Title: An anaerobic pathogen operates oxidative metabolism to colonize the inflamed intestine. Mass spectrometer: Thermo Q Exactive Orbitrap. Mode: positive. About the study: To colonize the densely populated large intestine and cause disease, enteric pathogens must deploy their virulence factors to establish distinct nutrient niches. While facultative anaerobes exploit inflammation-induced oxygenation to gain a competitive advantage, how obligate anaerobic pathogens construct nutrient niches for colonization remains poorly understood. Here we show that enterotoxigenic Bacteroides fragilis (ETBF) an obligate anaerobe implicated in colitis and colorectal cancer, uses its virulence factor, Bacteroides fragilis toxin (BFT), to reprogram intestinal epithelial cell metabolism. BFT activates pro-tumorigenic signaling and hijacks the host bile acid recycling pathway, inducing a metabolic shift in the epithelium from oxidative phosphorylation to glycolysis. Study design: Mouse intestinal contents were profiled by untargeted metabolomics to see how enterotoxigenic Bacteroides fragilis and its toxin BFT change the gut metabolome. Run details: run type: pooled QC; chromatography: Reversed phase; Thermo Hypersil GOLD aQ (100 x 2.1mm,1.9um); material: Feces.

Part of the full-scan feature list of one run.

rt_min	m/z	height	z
10.61	733.9055	6.5e5	2
10.62	532.2942	7.5e5	1
10.64	260.1493	1.8e6	1
10.68	987.4829	6.5e5	2
10.71	349.1789	1.8e6	1
10.71	371.1609	6.9e5	1
10.72	255.0650	8.3e5	1
10.79	724.3730	2.6e6	2
10.79	724.1224	1.9e6	2
10.79	965.1606	1.9e6	3
10.80	740.6546	1.2e6	2
10.80	325.1505	1.0e6	1
10.80	664.8275	8.8e5	2
10.80	443.2175	8.3e5	1
10.80	740.4038	8.3e5	2
10.81	85.0845	6.7e5	-
10.83	651.3599	1.5e6	1
10.85	118.0861	2.2e6	-
10.86	695.3782	7.5e5	1
10.89	118.0861	2.2e6	-
10.93	260.1492	1.1e6	1
10.96	118.0861	2.2e6	-
10.98	613.2823	8.9e5	1
11.01	319.1651	1.5e6	1
11.02	118.0861	2.2e6	-
11.06	789.4498	7.1e5	1
11.07	277.0469	3.9e6	1
11.07	118.0861	2.5e6	1
11.08	531.1048	4.8e6	1
11.08	85.0845	8.1e5	-
11.09	83.0608	1.1e6	-
11.09	118.0861	2.6e6	1
11.09	218.2114	9.0e5	1
11.10	549.3204	1.3e6	1
11.11	106.0862	6.7e5	-
11.12	262.1648	1.5e6	1
11.12	441.2018	3.4e6	1
11.12	531.3098	2.8e6	1
11.12	616.2220	1.6e6	1
11.13	628.2932	1.1e6	2
11.13	90.5262	7.3e5	-
11.13	594.2401	1.2e6	1
11.15	606.3173	7.2e5	1
11.16	317.1495	6.5e5	1
11.18	433.1733	8.1e5	-
11.20	711.7037	2.1e6	3
11.21	118.0861	2.2e6	-
11.21	489.3070	1.0e6	-
11.21	198.1489	7.4e5	1
11.22	216.1595	8.2e5	1
11.22	260.1492	1.5e6	1
11.26	118.0862	2.2e6	-
11.26	349.2583	1.1e6	1
11.26	434.1809	9.1e5	1
11.27	613.2827	8.9e5	1
11.29	287.0550	9.0e5	1
11.29	440.2490	7.0e5	1
11.31	118.0861	2.4e6	-
11.31	613.3744	1.1e6	1
11.31	85.0845	6.9e5	-
11.32	83.0609	1.1e6	-
11.32	425.5800	8.0e5	3
11.33	612.3716	4.4e6	2
11.33	118.0861	2.3e6	-
11.35	533.3256	9.7e5	1
11.36	643.2929	9.8e5	1
11.36	442.1642	4.3e6	1
11.36	464.1462	1.9e6	1
11.37	664.8275	1.9e6	2
11.38	990.9536	2.3e6	2
11.38	660.9716	9.2e5	3
11.39	118.0861	2.2e6	-
11.39	486.3215	6.8e5	1
11.42	118.0861	2.3e6	-
11.43	463.1836	3.3e6	1
11.43	903.3784	1.1e6	1
11.43	740.4298	1.3e6	2
11.46	118.0863	2.3e6	-
11.48	319.1651	1.3e6	1
11.48	307.0575	8.0e5	-
11.55	475.1234	9.2e5	1
11.57	349.2582	2.4e6	1
11.58	944.9591	1.6e6	2
11.58	516.2991	8.8e5	-
11.58	929.4345	7.6e5	-
11.59	618.2376	2.5e6	1
11.59	462.2671	7.0e5	-
11.59	153.3175	6.9e5	2
11.59	596.2558	2.6e6	1
11.59	927.9328	1.9e6	2
11.59	919.4196	1.6e6	2
11.60	928.9340	1.6e6	-
11.60	83.0608	1.3e6	-
11.61	650.3897	1.2e6	3
11.61	90.5262	7.8e5	-
11.64	480.2777	2.0e6	1
11.66	403.1023	1.3e6	1
11.67	825.5078	1.0e6	1
11.69	627.7377	1.8e6	-
11.69	627.5372	1.7e6	1
